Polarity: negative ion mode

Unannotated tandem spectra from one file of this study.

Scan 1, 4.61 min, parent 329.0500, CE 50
Mz = np.array([149.060, 165.055, 193.051, 197.080, 241.072, 285.062, 329.051])
ab = np.array([10, 20, 11, 32, 49, 34, 100])

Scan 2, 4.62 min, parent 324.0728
Mz = np.array([324.073])
ab = np.array([100])

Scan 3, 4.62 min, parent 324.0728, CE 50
Mz = np.array([68.999, 96.992, 108.047, 120.009, 148.006, 163.026, 178.049, 179.054, 191.022, 232.027, 233.034, 236.059, 264.046, 264.053, 265.056, 309.049, 324.073])
ab = np.array([16, 14, 7, 7, 28, 15, 19, 7, 7, 9, 11, 14, 10, 66, 6, 19, 100])

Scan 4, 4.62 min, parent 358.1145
Mz = np.array([358.114])
ab = np.array([100])

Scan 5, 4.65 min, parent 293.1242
Mz = np.array([293.125])
ab = np.array([100])

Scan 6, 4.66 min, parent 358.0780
Mz = np.array([355.081, 358.078])
ab = np.array([4, 100])

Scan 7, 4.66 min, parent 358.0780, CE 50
Mz = np.array([66.042, 74.095, 85.964, 125.958])
ab = np.array([100, 100, 100, 100])

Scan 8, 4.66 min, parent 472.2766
Mz = np.array([472.277])
ab = np.array([100])

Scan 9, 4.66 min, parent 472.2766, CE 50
Mz = np.array([116.073, 172.109, 313.228, 442.268, 443.272, 472.278])
ab = np.array([2, 6, 2, 33, 3, 100])

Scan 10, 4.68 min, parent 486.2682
Mz = np.array([486.268])
ab = np.array([100])

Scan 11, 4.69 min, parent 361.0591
Mz = np.array([323.135, 324.139])
ab = np.array([100, 13])

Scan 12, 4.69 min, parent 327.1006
Mz = np.array([164.035, 323.135, 324.139, 327.101])
ab = np.array([12, 100, 17, 6])
